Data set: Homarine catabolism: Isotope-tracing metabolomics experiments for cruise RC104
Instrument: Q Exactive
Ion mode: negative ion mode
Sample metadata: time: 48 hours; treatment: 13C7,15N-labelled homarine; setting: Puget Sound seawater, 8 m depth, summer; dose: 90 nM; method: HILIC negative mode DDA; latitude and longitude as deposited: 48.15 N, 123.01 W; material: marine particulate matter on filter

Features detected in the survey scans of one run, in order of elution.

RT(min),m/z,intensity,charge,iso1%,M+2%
16.94,171.138,1.5e4,-,-,-
16.96,131.035,5.1e4,-,-,-
16.96,211.278,4.2e4,-,-,-
16.96,356.894,1.3e4,-,-,-
16.98,208.949,3.8e4,-,-,-
16.98,157.011,1.6e4,-,-,-
17.00,211.279,4.4e4,-,-,-
17.00,121.028,3.4e4,-,-,-
17.03,61.001,1.1e5,-,-,-
17.03,125.899,2.3e4,-,-,-
17.03,274.945,1.7e4,-,-,-
17.03,136.978,1.4e4,-,-,-
17.04,212.132,2.8e4,-,-,-
17.06,61.016,4.8e4,-,-,-
17.06,115.050,1.8e4,-,-,-
17.09,61.998,2.9e4,-,-,-
17.09,117.927,2.4e4,-,-,-
17.11,190.918,3.0e4,-,-,-
17.13,61.115,7.7e4,-,-,-
17.13,256.236,1.9e4,-,-,-
17.13,160.953,1.5e4,-,-,-
17.13,135.030,1.5e4,-,-,-
17.15,135.066,1.4e4,-,-,-
17.17,61.001,1.1e5,-,-,-
17.20,264.412,1.6e4,-,-,-
17.22,121.028,3.4e4,-,-,-
17.22,214.933,2.9e4,-,-,-
17.22,211.912,2.0e4,-,-,-
17.22,314.881,1.5e4,-,-,-
17.22,142.040,1.4e4,-,-,-
17.24,131.035,6.8e4,-,-,-
17.24,174.940,2.7e4,-,-,-
17.24,193.072,1.4e4,-,-,-
17.26,157.011,1.8e4,-,-,-
17.28,203.093,1.5e4,-,-,-
17.31,212.018,3.8e4,-,-,-
17.33,131.035,7.7e4,-,-,-
17.33,104.024,2.1e4,-,-,-
17.33,161.082,2.0e4,-,-,-
17.33,191.093,2.0e4,-,-,-
17.33,94.003,1.8e4,-,-,-
17.33,84.027,1.7e4,-,-,-
17.33,160.062,1.6e4,-,-,-
17.33,191.057,1.6e4,-,-,-
17.33,183.067,1.4e4,-,-,-
17.35,61.017,5.2e4,-,-,-
17.35,65.997,4.2e4,-,-,-
17.35,61.036,3.1e4,-,-,-
17.35,173.082,2.7e4,-,-,-
17.35,152.045,2.4e4,-,-,-
17.35,76.987,1.8e4,-,-,-
17.37,112.936,3.9e4,-,-,-
17.39,61.115,7.3e4,-,-,-
17.39,61.036,2.1e4,-,-,-
17.39,158.955,1.5e4,-,-,-
17.41,61.001,1.2e5,-,-,-
17.41,211.279,3.9e4,-,-,-
17.41,134.960,2.4e4,-,-,-
17.43,138.936,1.8e4,-,-,-
17.45,131.035,6.2e4,-,-,-
17.45,194.930,3.5e4,-,-,-
17.45,69.008,2.0e4,-,-,-
17.45,84.019,1.9e4,-,-,-
17.45,67.029,1.7e4,-,-,-
17.45,132.019,1.5e4,-,-,-
17.45,185.082,1.4e4,-,-,-
17.45,126.030,1.4e4,-,-,-
17.50,121.028,3.3e4,-,-,-
17.50,155.999,2.9e4,-,-,-
17.50,356.894,1.5e4,-,-,-
17.50,298.903,1.4e4,-,-,-
17.52,206.162,1.8e4,-,-,-
17.52,157.011,1.4e4,-,-,-
17.54,131.035,6.8e4,-,-,-
17.54,61.017,6.2e4,-,-,-
17.54,212.237,2.1e4,-,-,-
17.54,95.060,1.5e4,-,-,-
17.56,146.071,3.2e4,-,-,-
17.56,211.912,2.0e4,-,-,-
17.58,61.001,9.9e4,-,-,-
17.58,212.019,3.0e4,-,-,-
17.58,212.132,3.0e4,-,-,-
17.58,322.918,1.4e4,-,-,-
17.63,264.943,1.7e4,-,-,-
17.65,208.949,3.2e4,-,-,-
17.65,132.867,1.6e4,-,-,-
17.65,158.046,1.6e4,-,-,-
17.65,151.061,1.6e4,-,-,-
17.65,118.003,1.5e4,-,-,-
17.69,198.955,4.0e4,-,-,-
17.69,194.930,2.7e4,-,-,-
17.69,154.061,1.7e4,-,-,-
17.74,211.279,4.4e4,-,-,-
17.74,245.913,2.3e4,-,-,-
17.74,215.993,2.1e4,-,-,-
17.74,288.958,1.5e4,-,-,-
17.76,270.065,1.9e4,-,-,-
17.78,131.035,6.1e4,-,-,-
17.78,264.910,1.5e4,-,-,-
17.78,200.953,1.4e4,-,-,-
17.82,199.956,1.7e4,-,-,-
17.82,273.925,1.5e4,-,-,-
17.86,61.016,4.1e4,-,-,-
17.86,102.055,3.9e4,-,-,-
17.86,322.918,1.7e4,-,-,-
17.88,264.412,1.3e4,-,-,-
17.91,121.028,3.3e4,-,-,-
17.91,254.912,1.4e4,-,-,-
17.91,232.924,1.4e4,-,-,-
17.93,157.011,1.6e4,-,-,-
17.93,138.936,1.3e4,-,-,-
17.95,212.131,3.1e4,-,-,-
17.95,250.922,1.9e4,-,-,-
17.95,262.901,1.6e4,-,-,-
17.95,212.123,1.6e4,-,-,-
17.95,228.088,1.5e4,-,-,-
17.95,271.900,1.4e4,-,-,-
17.95,106.048,1.3e4,-,-,-
17.97,280.905,1.9e4,-,-,-
17.97,293.176,1.5e4,-,-,-
18.02,61.036,2.7e4,-,-,-
18.02,61.998,2.5e4,-,-,-
18.02,135.030,1.9e4,-,-,-
18.02,203.093,1.5e4,-,-,-
18.02,116.034,1.4e4,-,-,-
18.04,121.028,2.9e4,-,-,-
18.04,210.907,1.6e4,-,-,-
18.04,61.115,1.5e4,-,-,-
18.04,171.138,1.4e4,-,-,-
18.06,61.017,4.2e4,-,-,-
18.06,208.949,3.2e4,-,-,-
18.06,151.061,1.7e4,-,-,-
18.06,210.078,1.5e4,-,-,-
18.06,200.093,1.4e4,-,-,-
18.06,147.030,1.4e4,-,-,-
18.06,220.944,1.4e4,-,-,-
18.08,172.062,4.4e4,-,-,-
18.08,117.019,2.4e4,-,-,-
18.08,162.078,2.0e4,-,-,-
18.08,176.046,1.8e4,-,-,-
18.08,191.093,1.7e4,-,-,-
18.08,97.003,1.4e4,-,-,-
18.13,212.133,3.0e4,-,-,-
18.13,134.960,2.1e4,-,-,-
18.13,105.935,1.9e4,-,-,-
18.14,61.017,7.2e4,-,-,-
18.19,199.170,1.6e4,-,-,-
18.19,304.886,1.5e4,-,-,-
18.19,290.922,1.4e4,-,-,-
18.21,214.081,1.1e5,-,-,-
18.21,274.945,1.4e4,-,-,-
18.23,61.036,3.5e4,-,-,-
18.23,194.930,2.1e4,-,-,-
18.23,300.924,1.4e4,-,-,-
18.25,61.004,1.4e4,-,-,-
18.27,61.001,1.1e5,-,-,-
18.27,245.913,1.8e4,-,-,-
18.29,125.898,1.5e4,-,-,-
18.32,76.003,2.1e4,-,-,-
18.32,79.029,1.7e4,-,-,-
18.32,135.019,1.7e4,-,-,-
18.32,141.029,1.6e4,-,-,-
18.34,61.017,6.2e4,-,-,-
18.34,208.949,3.3e4,-,-,-
18.34,215.082,2.1e4,-,-,-
18.34,212.237,2.0e4,-,-,-
18.34,250.922,1.4e4,-,-,-
18.34,340.916,1.4e4,-,-,-
18.34,177.041,1.3e4,-,-,-
18.36,241.923,2.7e4,-,-,-
18.36,61.018,2.4e4,-,-,-
18.36,206.162,2.1e4,-,-,-
18.36,235.121,1.9e4,-,-,-
18.36,222.914,1.7e4,-,-,-
18.38,211.279,4.1e4,-,-,-
18.38,107.037,2.2e4,-,-,-
18.38,205.073,2.1e4,-,-,-
18.38,149.054,1.5e4,-,-,-
18.38,93.044,1.4e4,-,-,-
18.38,115.029,1.3e4,-,-,-
18.40,61.115,7.5e4,-,-,-
18.40,150.958,4.4e4,-,-,-
18.40,262.901,1.7e4,-,-,-
18.42,176.932,1.9e4,-,-,-
18.42,314.881,1.6e4,-,-,-
18.42,125.899,1.5e4,-,-,-
18.42,284.267,1.4e4,-,-,-
18.44,99.019,7.1e4,-,-,-
18.44,191.093,1.9e4,-,-,-
18.47,145.097,5.2e4,-,-,-
18.49,158.955,1.7e4,-,-,-
18.49,92.974,1.6e4,-,-,-
18.49,117.091,1.4e4,-,-,-
18.51,131.035,1.1e5,-,-,-
18.51,66.008,9.0e4,-,-,-
18.51,108.019,8.2e4,-,-,-
18.51,203.093,2.8e4,-,-,-
18.51,176.082,2.4e4,-,-,-
18.51,274.909,2.4e4,-,-,-
18.51,67.029,2.1e4,-,-,-
18.51,185.082,1.7e4,-,-,-
18.51,126.018,1.7e4,-,-,-
18.51,148.062,1.6e4,-,-,-
18.51,204.088,1.5e4,-,-,-
18.51,183.067,1.3e4,-,-,-
18.53,125.034,6.7e4,-,-,-
18.53,61.015,2.3e4,-,-,-
18.53,129.029,1.8e4,-,-,-
18.53,228.088,1.8e4,-,-,-
18.53,166.951,1.3e4,-,-,-
18.55,211.912,2.0e4,-,-,-
18.57,212.874,4.5e4,-,-,-
18.57,61.002,1.7e4,-,-,-
18.57,264.412,1.7e4,-,-,-
18.64,245.913,2.2e4,-,-,-
18.64,76.997,1.5e4,-,-,-
18.66,61.000,1.2e5,-,-,-
18.66,316.901,1.6e4,-,-,-
18.66,356.894,1.4e4,-,-,-
18.68,271.900,1.8e4,-,-,-
18.68,114.985,1.7e4,-,-,-
18.68,143.070,1.4e4,-,-,-
18.68,99.055,1.4e4,-,-,-
18.70,131.035,9.5e4,-,-,-
18.70,61.115,7.8e4,-,-,-
18.70,293.176,1.5e4,-,-,-
18.70,92.966,1.5e4,-,-,-
18.70,134.985,1.3e4,-,-,-
18.72,220.944,1.5e4,-,-,-
18.72,340.916,1.4e4,-,-,-
18.79,122.966,1.6e4,-,-,-
18.81,98.965,1.1e5,-,-,-
18.83,115.014,1.9e4,-,-,-
18.85,191.057,3.2e4,-,-,-
18.85,174.078,2.8e4,-,-,-
18.85,178.061,2.6e4,-,-,-
18.85,179.056,2.5e4,-,-,-
18.85,158.071,2.1e4,-,-,-
18.85,203.093,2.0e4,-,-,-
18.85,228.088,2.0e4,-,-,-
18.85,107.037,1.9e4,-,-,-
18.85,190.061,1.6e4,-,-,-
18.85,125.071,1.5e4,-,-,-
18.85,356.894,1.4e4,-,-,-
18.85,172.051,1.4e4,-,-,-
18.88,117.019,2.8e4,-,-,-
18.88,254.913,1.8e4,-,-,-
18.88,118.003,1.8e4,-,-,-
18.90,108.019,1.0e5,-,-,-
18.90,61.115,6.9e4,-,-,-
18.90,108.055,5.6e4,-,-,-
18.90,187.062,4.3e4,-,-,-
18.90,198.078,3.4e4,-,-,-
18.90,112.039,3.3e4,-,-,-
18.90,161.082,2.7e4,-,-,-
18.90,95.060,2.2e4,-,-,-
18.90,97.003,2.0e4,-,-,-
18.90,225.089,2.0e4,-,-,-
18.90,79.029,1.9e4,-,-,-
18.90,135.019,1.8e4,-,-,-
18.90,85.039,1.7e4,-,-,-
18.90,230.104,1.7e4,-,-,-
18.90,117.045,1.6e4,-,-,-
18.90,217.072,1.6e4,-,-,-
18.90,129.029,1.5e4,-,-,-
18.90,176.082,1.5e4,-,-,-
18.90,112.050,1.5e4,-,-,-
18.90,148.062,1.4e4,-,-,-
18.92,211.279,3.9e4,-,-,-
18.92,159.030,1.9e4,-,-,-
18.92,200.057,1.7e4,-,-,-
18.92,157.010,1.6e4,-,-,-
18.92,106.048,1.5e4,-,-,-
18.95,141.000,6.8e4,-,-,-
18.95,61.017,2.3e4,-,-,-
18.95,274.922,2.0e4,-,-,-
18.97,142.040,2.0e4,-,-,-
18.97,171.138,1.8e4,-,-,-
18.97,212.123,1.6e4,-,-,-
18.97,93.000,1.4e4,-,-,-
18.99,92.049,4.9e4,-,-,-
18.99,200.953,1.5e4,-,-,-
18.99,314.881,1.5e4,-,-,-
19.01,61.036,3.4e4,-,-,-
19.01,199.938,1.3e4,-,-,-
19.03,61.017,7.9e4,-,-,-
19.03,76.987,6.1e4,-,-,-
19.03,203.928,2.1e4,-,-,-
19.03,193.072,2.1e4,-,-,-
19.03,212.025,1.8e4,-,-,-
19.03,262.912,1.6e4,-,-,-
19.03,157.011,1.3e4,-,-,-
19.05,66.008,8.6e4,-,-,-
19.05,138.030,3.9e4,-,-,-
19.05,84.019,3.2e4,-,-,-
19.05,137.046,2.6e4,-,-,-
19.05,212.237,2.2e4,-,-,-
19.05,162.078,1.9e4,-,-,-
19.05,116.958,1.8e4,-,-,-
19.05,222.914,1.6e4,-,-,-
19.07,212.018,3.1e4,-,-,-
19.07,288.958,1.8e4,-,-,-
19.07,61.003,1.6e4,-,-,-
19.07,117.091,1.6e4,-,-,-
19.09,211.911,1.7e4,-,-,-
19.12,61.036,4.5e4,-,-,-
19.12,84.044,1.5e4,-,-,-
19.12,273.925,1.4e4,-,-,-
19.14,90.008,6.1e4,-,-,-
19.14,74.023,6.0e4,-,-,-
19.14,211.279,5.0e4,-,-,-
19.14,116.024,4.9e4,-,-,-
19.14,166.061,4.8e4,-,-,-
19.14,152.045,4.8e4,-,-,-
19.14,146.035,4.7e4,-,-,-
19.14,76.003,3.3e4,-,-,-
19.14,191.057,3.2e4,-,-,-
19.14,67.029,2.7e4,-,-,-
19.14,201.077,2.7e4,-,-,-
19.16,93.008,7.3e4,-,-,-
19.16,131.081,3.3e4,-,-,-
19.16,165.077,3.0e4,-,-,-
19.16,147.030,2.0e4,-,-,-
19.16,200.093,1.8e4,-,-,-
19.16,172.051,1.6e4,-,-,-
19.19,215.082,1.8e4,-,-,-
19.20,114.985,1.9e4,-,-,-
19.20,274.922,1.6e4,-,-,-
19.20,141.066,1.6e4,-,-,-
19.20,237.124,1.5e4,-,-,-
19.22,108.019,1.0e5,-,-,-
19.22,111.019,8.6e4,-,-,-
19.22,65.997,7.7e4,-,-,-
19.22,94.003,4.7e4,-,-,-
19.22,94.028,4.2e4,-,-,-
19.22,123.019,4.2e4,-,-,-
19.22,104.024,3.8e4,-,-,-
19.22,164.082,2.7e4,-,-,-
19.22,135.066,2.1e4,-,-,-
19.22,137.054,1.6e4,-,-,-
19.22,156.040,1.4e4,-,-,-
19.24,61.000,1.1e5,-,-,-
19.24,61.017,4.8e4,-,-,-
19.24,274.945,1.7e4,-,-,-
19.24,304.886,1.6e4,-,-,-
19.26,214.081,1.2e5,-,-,-
19.26,188.954,4.2e4,-,-,-
19.26,212.017,3.5e4,-,-,-
19.34,61.115,8.0e4,-,-,-
19.34,131.081,4.6e4,-,-,-
19.34,250.922,1.6e4,-,-,-
19.34,271.075,1.5e4,-,-,-
19.36,121.028,3.1e4,-,-,-
19.36,220.944,1.9e4,-,-,-
19.36,298.903,1.3e4,-,-,-
19.38,98.955,2.6e4,-,-,-
19.38,174.107,1.8e4,-,-,-
19.38,265.909,1.7e4,-,-,-
19.40,264.943,2.2e4,-,-,-
19.40,200.953,1.5e4,-,-,-
19.40,92.974,1.4e4,-,-,-
19.42,212.018,3.6e4,-,-,-
19.42,232.924,2.1e4,-,-,-
19.42,261.913,1.8e4,-,-,-
19.42,157.011,1.7e4,-,-,-
19.46,61.001,1.2e5,-,-,-
19.46,176.057,1.8e4,-,-,-
19.46,97.003,1.5e4,-,-,-
19.46,159.030,1.4e4,-,-,-
19.46,257.921,1.4e4,-,-,-
19.48,76.997,2.0e4,-,-,-
19.51,98.966,1.1e5,-,-,-
19.51,107.037,2.9e4,-,-,-
19.53,105.935,1.8e4,-,-,-
19.55,262.901,2.1e4,-,-,-
19.55,160.953,1.5e4,-,-,-
19.58,108.044,1.7e4,-,-,-
19.60,61.001,1.0e5,-,-,-
19.60,61.026,1.9e4,-,-,-
19.60,212.927,1.6e4,-,-,-
19.62,61.036,4.4e4,-,-,-
19.66,222.929,3.7e4,-,-,-
19.66,214.933,3.3e4,-,-,-
19.66,84.044,1.7e4,-,-,-
19.66,143.035,1.7e4,-,-,-
19.66,92.974,1.6e4,-,-,-
19.69,141.000,7.4e4,-,-,-
19.69,157.010,2.0e4,-,-,-
19.69,211.786,1.6e4,-,-,-
19.71,258.944,2.4e4,-,-,-
19.71,115.014,1.9e4,-,-,-
19.71,61.002,1.6e4,-,-,-
19.73,212.094,1.1e5,-,-,-
19.73,212.123,1.8e4,-,-,-
19.73,203.928,1.4e4,-,-,-
19.75,121.028,3.6e4,-,-,-
19.75,206.162,1.4e4,-,-,-
19.77,147.067,7.3e4,-,-,-
19.77,137.034,6.6e4,-,-,-
19.77,212.017,4.0e4,-,-,-
